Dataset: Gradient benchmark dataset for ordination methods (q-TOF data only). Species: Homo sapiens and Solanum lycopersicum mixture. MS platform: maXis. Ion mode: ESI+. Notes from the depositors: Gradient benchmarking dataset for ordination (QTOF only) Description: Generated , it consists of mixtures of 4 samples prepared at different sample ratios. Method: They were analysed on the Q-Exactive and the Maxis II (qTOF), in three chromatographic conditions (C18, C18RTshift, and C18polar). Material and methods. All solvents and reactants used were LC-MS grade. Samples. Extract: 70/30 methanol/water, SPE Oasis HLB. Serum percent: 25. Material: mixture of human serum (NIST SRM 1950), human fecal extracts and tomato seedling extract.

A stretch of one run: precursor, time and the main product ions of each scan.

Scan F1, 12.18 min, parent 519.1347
DOMINANT: m/z 299.0609,281.0527,167.0556
INTERMEDIATE: m/z 344.9734,326.9625,301.0587,300.0616,239.0927,225.0446,149.0451

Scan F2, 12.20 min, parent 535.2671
DOMINANT: m/z 535.2698,355.0688,299.0626,285.0091,225.0431
INTERMEDIATE: m/z 356.0738,286.0089,266.9975,223.0626,207.0327

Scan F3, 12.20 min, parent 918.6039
DOMINANT: m/z 490.2942
INTERMEDIATE: m/z 526.3121,508.3123,492.3079,491.2951,338.2487,337.2470,319.2397,236.0901
MINOR: m/z 900.6010

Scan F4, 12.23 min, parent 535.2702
DOMINANT: m/z 535.2700
INTERMEDIATE: m/z 463.2818,355.0659,299.0592,285.0087,266.9991,225.0383,223.0637
MINOR: m/z 476.2563,356.0783

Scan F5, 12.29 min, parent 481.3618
DOMINANT: m/z 481.3636
INTERMEDIATE: m/z 228.2321,209.8723,205.0856,179.1035,176.9849
MINOR: m/z 343.2144,323.1370,165.0519,157.0958

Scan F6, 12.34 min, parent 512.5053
DOMINANT: m/z 512.5018,283.2630,256.2641
INTERMEDIATE: m/z 312.3319,284.2674,283.2025,274.2691,257.2663,255.2344,102.0936

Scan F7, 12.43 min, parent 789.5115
DOMINANT: m/z 335.2580,275.2007,219.1751,184.0723
INTERMEDIATE: m/z 610.4554,609.4514,407.3120,349.2359,336.2612,313.2684

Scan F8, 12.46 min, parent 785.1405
DOMINANT: m/z 184.0732
INTERMEDIATE: m/z 785.1484,524.5015,335.2578,185.0727
MINOR: m/z 609.4550,525.5132,524.4579,275.1967,219.1751

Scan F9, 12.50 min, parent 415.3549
DOMINANT: m/z 191.1052,151.0753
INTERMEDIATE: m/z 205.1210,192.1101,177.0926,152.0769,123.0794
MINOR: m/z 255.2123,165.0929,161.1318

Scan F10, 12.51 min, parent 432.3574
DOMINANT: m/z 414.3474,151.0764
INTERMEDIATE: m/z 415.3516,191.1057,177.0900,152.0822,150.0679
MINOR: m/z 416.3524,205.1205,164.0822

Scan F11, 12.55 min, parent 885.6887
DOMINANT: m/z 455.3449,454.3398
INTERMEDIATE: m/z 885.6993
MINOR: m/z 588.3750,457.3420,456.3565,455.2809,454.2788,305.2762,278.2241

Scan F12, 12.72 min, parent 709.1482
DOMINANT: m/z 709.1490
INTERMEDIATE: m/z 707.5250,597.4872,595.4649,575.4990,357.2813,357.0645,356.0694,299.0555,134.9816

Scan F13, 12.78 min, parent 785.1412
DOMINANT: m/z 184.0733
INTERMEDIATE: m/z 785.1483,185.0759
MINOR: m/z 524.5004,359.0438,355.0707,313.2771,285.9524,195.0966,125.0005

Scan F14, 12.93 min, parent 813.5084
DOMINANT: m/z 813.5120,184.0726
INTERMEDIATE: m/z 535.2906,520.2898,519.2946,185.0788
MINOR: m/z 810.5420,536.3024,410.3397,91.0431

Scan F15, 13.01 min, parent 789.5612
DOMINANT: m/z 789.5640,184.0724
INTERMEDIATE: m/z 415.2817,397.2711,185.0746
MINOR: m/z 787.5043,771.5502,381.1888,259.2063,197.0806

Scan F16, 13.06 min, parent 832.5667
DOMINANT: m/z 313.2727,184.0722
INTERMEDIATE: m/z 672.4938,655.4934,654.4847,422.3282,404.3131,314.2770,280.2650,262.2549

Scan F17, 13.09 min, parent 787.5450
DOMINANT: m/z 184.0730
INTERMEDIATE: m/z 787.5506,185.0760
MINOR: m/z 395.2515,186.0737,125.0008,123.0838,86.0976

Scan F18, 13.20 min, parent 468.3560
DOMINANT: m/z 468.3575
INTERMEDIATE: m/z 305.2787,198.0625,186.0660
MINOR: m/z 221.1097,179.1067,166.0953,149.1347,97.1039

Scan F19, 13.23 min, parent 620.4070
DOMINANT: m/z 558.0176,540.0065,477.9906
INTERMEDIATE: m/z 541.0099,475.9931,455.9874,415.9711,413.9769,393.9700,351.9599

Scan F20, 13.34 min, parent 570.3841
DOMINANT: m/z 250.1134,194.0488,182.0487
INTERMEDIATE: m/z 570.3769,514.3234,503.3252,502.3219,303.0674,251.1103,196.0653

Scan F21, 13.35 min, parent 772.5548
DOMINANT: m/z 362.3041
INTERMEDIATE: m/z 770.5177,769.4900,460.2843,380.3121,363.3078,358.2759,340.2851,313.2721,184.0715

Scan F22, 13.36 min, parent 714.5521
DOMINANT: m/z 262.2528
INTERMEDIATE: m/z 534.4894,517.4844,516.4738,280.2619,272.2615,263.2563,250.2548,233.2254,135.1165

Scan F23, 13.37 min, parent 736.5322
DOMINANT: m/z 736.5338
INTERMEDIATE: m/z 717.5189,610.4375,592.4308,184.0721
MINOR: m/z 718.5125,611.4489,593.4309,414.2950,207.0882

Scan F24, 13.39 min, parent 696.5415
DOMINANT: m/z 262.2530
INTERMEDIATE: m/z 622.0331,553.5338,518.4877,517.4778,516.4752,272.2640,263.2565,250.2527,233.2290

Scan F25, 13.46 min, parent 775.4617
DOMINANT: m/z 772.4931,771.4855,469.2805,335.2561,307.2249
INTERMEDIATE: m/z 497.3109,381.1553,335.1502,121.1010,97.0300

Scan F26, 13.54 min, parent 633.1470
DOMINANT: m/z 633.1509
INTERMEDIATE: m/z 357.0675,355.0716,301.0596,299.0627,285.0107
MINOR: m/z 300.0632,287.0086,225.0499,223.0618

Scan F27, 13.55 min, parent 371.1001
DOMINANT: m/z 299.0611,285.0082,266.9999
INTERMEDIATE: m/z 300.0630,287.0064,286.0106,281.0501,268.9791,250.9691,167.0535

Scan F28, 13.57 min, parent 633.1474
DOMINANT: m/z 633.1494
INTERMEDIATE: m/z 357.0674,301.0586
MINOR: m/z 358.0685,356.0699,355.0704,287.0073,285.0113,225.0442,223.0651

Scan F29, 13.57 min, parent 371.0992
DOMINANT: m/z 299.0637,285.0095,266.9977
INTERMEDIATE: m/z 300.0638,286.0074,283.0306,281.0504,268.9815,267.9984,167.0554

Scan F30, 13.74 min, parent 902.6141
DOMINANT: m/z 492.3102
INTERMEDIATE: m/z 866.5812,494.3158,493.3159,357.2780,339.2695
MINOR: m/z 884.5969,867.6044,236.0905,215.1780

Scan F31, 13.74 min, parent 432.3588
DOMINANT: m/z 191.1066
INTERMEDIATE: m/z 192.1100,189.0897,165.0903,164.0825,163.1127,152.0815,151.0747
MINOR: m/z 203.1026,135.0790

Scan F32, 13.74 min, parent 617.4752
DOMINANT: m/z 617.4758,540.0084
INTERMEDIATE: m/z 615.4647,615.4220,558.0227,477.9971,475.9977,393.9708,339.2515,335.2215

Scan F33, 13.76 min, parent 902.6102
DOMINANT: m/z 493.3131,492.3103
INTERMEDIATE: m/z 357.2794,339.2683
MINOR: m/z 866.5863,510.3220,494.3175,340.2690,321.2607,236.0929

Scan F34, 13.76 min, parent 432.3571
DOMINANT: m/z 191.1061
INTERMEDIATE: m/z 203.1049,192.1094,189.0905,164.0828,152.0820,151.0749
MINOR: m/z 205.1221,177.0905,135.0799

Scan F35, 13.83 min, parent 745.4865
DOMINANT: m/z 745.4833
INTERMEDIATE: m/z 519.4058,495.2919,492.2861,491.2620,338.3177,338.2767,337.1733,184.0742,163.0783

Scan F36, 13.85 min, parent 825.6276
DOMINANT: m/z 398.3145,397.3100
INTERMEDIATE: m/z 415.3184,399.3131,357.2800
MINOR: m/z 789.5780,771.6080,287.2057,243.2060,184.0719

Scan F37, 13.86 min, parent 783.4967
DOMINANT: m/z 184.0733
INTERMEDIATE: m/z 783.4930,185.0768
MINOR: m/z 781.2056,599.4918,519.2953,506.2769,505.2767,357.2758,119.0875

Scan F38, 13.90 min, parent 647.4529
DOMINANT: m/z 647.4509,645.4882
INTERMEDIATE: m/z 391.2120,355.2572,336.1819,335.1794,271.1140,245.1562,229.1186,93.0725

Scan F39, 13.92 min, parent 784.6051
DOMINANT: m/z 357.2781,184.0725
INTERMEDIATE: m/z 358.2819,185.0768
MINOR: m/z 524.3832,359.2850,358.2435,339.2723,321.2572,86.0981

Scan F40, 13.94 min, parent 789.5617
DOMINANT: m/z 789.5625
INTERMEDIATE: m/z 415.2838,397.2719,184.0731
MINOR: m/z 786.1765,416.2829,398.2743,359.2831,358.2776,185.0782

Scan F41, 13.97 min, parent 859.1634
DOMINANT: m/z 859.1644
INTERMEDIATE: m/z 823.4966,356.0646
MINOR: m/z 857.5076,429.1911,357.0580,341.0110,335.1477,221.1172,149.0457

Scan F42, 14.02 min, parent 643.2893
DOMINANT: m/z 643.2877
INTERMEDIATE: m/z 313.1813,200.8699,197.1597,165.0600,122.0623

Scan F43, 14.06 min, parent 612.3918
DOMINANT: m/z 612.3952,556.3298,544.3333,182.0499
INTERMEDIATE: m/z 557.3355,545.3314,250.1136,196.0656,184.0530,183.0543

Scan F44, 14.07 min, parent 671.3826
DOMINANT: m/z 308.2953
INTERMEDIATE: m/z 671.3806,364.0955,346.0820,318.0527,309.2954,286.0277,184.0729
MINOR: m/z 288.0210,119.0859

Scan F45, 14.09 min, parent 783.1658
DOMINANT: m/z 783.1655,184.0735
INTERMEDIATE: m/z 464.2822,357.0669,356.0720
MINOR: m/z 357.2708,355.0726,344.2915,285.0135,224.0643

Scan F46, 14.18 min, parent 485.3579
DOMINANT: m/z 485.3594
INTERMEDIATE: m/z 188.9706,170.9921
MINOR: m/z 311.0256,239.0552,221.0565,203.0206,198.9987,176.9678,174.9896

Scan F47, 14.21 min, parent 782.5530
DOMINANT: m/z 464.2834,184.0725
INTERMEDIATE: m/z 466.2777,465.2850,340.2741,339.2620,337.2711,321.2565
MINOR: m/z 243.2114,215.1735

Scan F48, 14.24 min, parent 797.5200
DOMINANT: m/z 797.5102,184.0720
INTERMEDIATE: m/z 585.8984,520.2935,519.2934,367.3097
MINOR: m/z 538.5050,503.3138,292.2049,219.0467

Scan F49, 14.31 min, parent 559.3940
DOMINANT: m/z 303.1561,247.1305,165.0917
INTERMEDIATE: m/z 313.2454,247.0998,207.1385,201.0586,137.1305

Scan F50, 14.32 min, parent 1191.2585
DOMINANT: m/z 831.4553,497.3105,335.2603
INTERMEDIATE: m/z 834.4691,833.4496,832.4609,803.9895,498.3123,335.1518,121.0988

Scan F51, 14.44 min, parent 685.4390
DOMINANT: m/z 685.4377
INTERMEDIATE: m/z 683.4764,576.5074,575.5044,573.4877,571.4548,357.2905,263.2365,169.0252,95.0873

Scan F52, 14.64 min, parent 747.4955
DOMINANT: m/z 747.5057
INTERMEDIATE: m/z 497.3079,492.2686,491.2593,307.1981,265.1420,205.1517,184.0730
MINOR: m/z 209.1367,157.1181

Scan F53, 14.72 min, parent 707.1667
DOMINANT: m/z 707.1680
INTERMEDIATE: m/z 357.0692,356.0710,355.0704,223.0641
MINOR: m/z 361.0253,358.0688,301.0588,299.0634,225.0607

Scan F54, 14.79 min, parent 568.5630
DOMINANT: m/z 568.5677,312.3258,311.2930,284.2956,283.2634
INTERMEDIATE: m/z 313.3304,312.2990,310.3133,285.3004,165.0943

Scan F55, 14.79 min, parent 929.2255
DOMINANT: m/z 929.2253,357.0662,356.0716,355.0702
INTERMEDIATE: m/z 429.0829,373.1024,371.1035,360.0311,359.0343,299.0707

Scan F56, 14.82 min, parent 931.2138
DOMINANT: m/z 931.2228,929.2242
INTERMEDIATE: m/z 879.7401,599.5089,371.0998,357.0728,355.0689,337.2689,313.2804,299.0595

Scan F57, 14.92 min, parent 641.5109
DOMINANT: m/z 294.2410,266.2476,237.2220,145.0607
INTERMEDIATE: m/z 639.4891,399.2865,381.2720,312.2474,267.2531,238.2205

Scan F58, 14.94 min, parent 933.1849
DOMINANT: m/z 933.1882,931.2214,930.2256
INTERMEDIATE: m/z 929.2203,879.7571,799.5358,600.4944,599.5098,356.0720,225.0622

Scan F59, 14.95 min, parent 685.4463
DOMINANT: m/z 656.4539,655.4730,575.4945,413.2334,337.2591,195.0979,169.0277,109.1014
INTERMEDIATE: m/z 645.3649,175.1313

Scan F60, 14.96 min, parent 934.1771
DOMINANT: m/z 934.1699,932.2180,931.2268
INTERMEDIATE: m/z 931.1489,930.2184,880.7100,879.7557,600.4945,599.5049,306.9809

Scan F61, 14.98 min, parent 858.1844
DOMINANT: m/z 858.1903
INTERMEDIATE: m/z 800.5530,799.5339,597.4771,235.1280,203.1113

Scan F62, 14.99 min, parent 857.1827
DOMINANT: m/z 857.1841
INTERMEDIATE: m/z 799.5044,355.0664
MINOR: m/z 720.5312,427.2406,379.2096,355.1892,299.0590,193.0787,165.0520

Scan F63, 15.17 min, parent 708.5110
DOMINANT: m/z 663.4581,608.3874,607.3894,551.3293,495.2652
INTERMEDIATE: m/z 664.4625,597.4915,552.3234,496.2648,134.9804

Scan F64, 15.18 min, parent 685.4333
DOMINANT: m/z 685.4355
MINOR: m/z 575.5037

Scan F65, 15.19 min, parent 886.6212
DOMINANT: m/z 495.3327,494.3251
INTERMEDIATE: m/z 496.3492,492.3048,358.2801,357.2764,342.2918,341.2862,231.1698
MINOR: m/z 167.0702

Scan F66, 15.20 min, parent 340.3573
DOMINANT: m/z 340.3554
INTERMEDIATE: m/z 200.2056,135.1187,130.1219,128.1383,111.1143,107.0847,95.0889
MINOR: m/z 284.2963,121.1011

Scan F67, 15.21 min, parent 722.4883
DOMINANT: m/z 685.4343,551.3255,495.2656
INTERMEDIATE: m/z 664.4641,663.4526,608.3931,607.3889,552.3307,496.2635,439.2010

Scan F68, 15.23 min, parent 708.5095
DOMINANT: m/z 663.4531,607.3892,552.3312,551.3297,495.2641
INTERMEDIATE: m/z 664.4504,609.3914,608.3955,496.2672,439.2039

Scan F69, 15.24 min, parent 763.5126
DOMINANT: m/z 184.0728,101.0710
INTERMEDIATE: m/z 760.5841,649.4399,648.4288,495.2722,185.0779,102.1289
MINOR: m/z 647.4219,159.1176

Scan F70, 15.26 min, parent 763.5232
DOMINANT: m/z 184.0736
INTERMEDIATE: m/z 647.4305,303.2296,185.0754,101.0689,100.1144,86.0932
MINOR: m/z 760.5994,648.4153,125.0049

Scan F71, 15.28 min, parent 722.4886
DOMINANT: m/z 685.4346,607.3885,551.3266,495.2643
INTERMEDIATE: m/z 664.4552,663.4529,608.3925,552.3311,496.2681,439.2032

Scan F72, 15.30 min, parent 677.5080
DOMINANT: m/z 677.5074,663.4495,607.3895,551.3293,495.2655
INTERMEDIATE: m/z 608.3963,552.3253,496.2671,439.2047,435.2806

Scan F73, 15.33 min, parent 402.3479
DOMINANT: m/z 278.0815,177.0903,138.0660,137.0608,136.0504
INTERMEDIATE: m/z 402.3501,262.0495,222.0169,191.1450,147.1158

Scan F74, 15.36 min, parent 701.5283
DOMINANT: m/z 701.5335,401.2659
INTERMEDIATE: m/z 699.5397,698.5488,402.2684,323.2622,125.0219
MINOR: m/z 551.3356,495.2695,403.2677

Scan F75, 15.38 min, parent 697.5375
DOMINANT: m/z 697.5425,401.2667
INTERMEDIATE: m/z 551.3250,402.2799,323.2592,315.2289,223.1659
MINOR: m/z 302.2545,301.2467,175.1505

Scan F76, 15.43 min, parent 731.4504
DOMINANT: m/z 687.4427,686.4399
INTERMEDIATE: m/z 731.4453,688.4461,647.4317,619.4791,134.9803
MINOR: m/z 720.3785,648.4245,597.4785

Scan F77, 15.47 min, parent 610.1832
DOMINANT: m/z 356.0720,355.0714,299.0618,285.0105,239.0947
INTERMEDIATE: m/z 418.9958,286.0064,221.0842,167.0551,149.0463

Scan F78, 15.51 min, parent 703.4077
DOMINANT: m/z 703.4114,672.3859,671.3844
INTERMEDIATE: m/z 701.5388,701.4208,700.5220,646.3669,645.3712,497.2710,401.2619

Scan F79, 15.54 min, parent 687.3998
DOMINANT: m/z 685.4347
MINOR: m/z 685.5500

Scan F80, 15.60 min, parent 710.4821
DOMINANT: m/z 663.4523,608.3934,607.3886,552.3315,551.3247,496.2677,495.2646
INTERMEDIATE: m/z 664.4492,597.4843,439.1999

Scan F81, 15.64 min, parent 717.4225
DOMINANT: m/z 703.4062,702.3998,670.4121,669.4044,497.2777
INTERMEDIATE: m/z 717.4213,704.4089,687.4102,671.4081,402.2864

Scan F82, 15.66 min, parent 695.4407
DOMINANT: m/z 647.4177,591.3580,536.3013,535.2960,479.2340
INTERMEDIATE: m/z 648.4259,592.3627,509.2430,480.2336,423.1729

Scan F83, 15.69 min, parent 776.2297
DOMINANT: m/z 359.0285,356.0710,355.0704,299.0610,223.0635
INTERMEDIATE: m/z 429.0875,371.0990,357.0677,285.0091,281.0495

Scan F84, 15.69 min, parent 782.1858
DOMINANT: m/z 782.1880
INTERMEDIATE: m/z 361.0258,358.0666,357.0678,356.0730,355.0678,301.0587,299.0641
MINOR: m/z 373.0998,285.0090

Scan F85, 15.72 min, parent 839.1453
DOMINANT: m/z 783.1883,782.1891,781.1851
INTERMEDIATE: m/z 784.1815
MINOR: m/z 785.1886,783.0997,782.1054,544.2335,359.0679,87.0373

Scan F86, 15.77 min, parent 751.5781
DOMINANT: m/z 357.2787
INTERMEDIATE: m/z 475.2147,359.2895,358.2793,339.2690,323.1905,221.1420,215.1775,195.1367,181.1180

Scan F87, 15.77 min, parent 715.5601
DOMINANT: m/z 703.4043,702.3984,669.4022,357.2751
INTERMEDIATE: m/z 715.5539,670.4083,497.2787,402.2872,359.3007,358.2796

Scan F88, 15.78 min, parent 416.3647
DOMINANT: m/z 151.0745
INTERMEDIATE: m/z 416.3634,191.1063,152.0804,150.0668
MINOR: m/z 205.1230,192.1114,177.0886,164.0857,119.0858

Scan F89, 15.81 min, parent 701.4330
DOMINANT: m/z 701.4298
INTERMEDIATE: m/z 671.3947,643.5300,223.0621,184.0701
MINOR: m/z 699.5239,685.3853,417.2543,123.0425,107.0874

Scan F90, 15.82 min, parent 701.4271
DOMINANT: m/z 701.4293
MINOR: m/z 699.5583,699.5085,699.3710,672.3770,671.3862,643.5309,575.5056,297.1311,195.0887

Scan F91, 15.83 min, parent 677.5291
DOMINANT: m/z 677.5363,661.4363,605.3732,551.3260,549.3121,495.2685,493.2509,377.2648
INTERMEDIATE: m/z 606.3669,550.3170

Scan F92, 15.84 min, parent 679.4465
DOMINANT: m/z 677.5323,661.4357,606.3833,605.3732,551.3316,550.3174,549.3132,495.2649,493.2501,377.2672

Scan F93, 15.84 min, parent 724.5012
DOMINANT: m/z 686.4395,685.4352
INTERMEDIATE: m/z 663.4543,661.4414,607.3923,605.3800,551.3288,549.3048,495.2638
MINOR: m/z 552.3295

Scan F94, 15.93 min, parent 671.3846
DOMINANT: m/z 671.3865
MINOR: m/z 669.4788,431.2611,414.2972,321.2571,309.2437,243.2093,215.1800,209.0827,179.0815

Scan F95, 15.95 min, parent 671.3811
DOMINANT: m/z 671.3821
MINOR: m/z 669.4562,415.2994,414.2965,377.2708,340.2699,339.2733,321.2529,201.1648,200.1295

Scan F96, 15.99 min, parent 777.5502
DOMINANT: m/z 777.5546
INTERMEDIATE: m/z 775.4681,640.4958,521.3055,497.3069,401.2614
MINOR: m/z 775.5504,402.2655,359.2539,357.0573

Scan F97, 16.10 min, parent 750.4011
DOMINANT: m/z 711.3840,710.3829,709.3752
INTERMEDIATE: m/z 750.4079,712.3818,621.5062,197.0804,148.9970
MINOR: m/z 712.2787,195.0974

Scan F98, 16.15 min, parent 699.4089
DOMINANT: m/z 699.4169
INTERMEDIATE: m/z 697.5405,630.4834,612.4535,419.2511,223.0945,123.0407
MINOR: m/z 365.1477,184.0746,147.1143

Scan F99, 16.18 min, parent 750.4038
DOMINANT: m/z 711.3795,710.3868,709.3789
INTERMEDIATE: m/z 712.3796
MINOR: m/z 750.3990,694.3500,693.3488,621.5104,325.2147,148.9939

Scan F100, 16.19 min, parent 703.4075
DOMINANT: m/z 701.4317,672.3827,671.3844
INTERMEDIATE: m/z 703.4067,700.4201,685.4073,673.3926,646.3779,645.3663,483.2281
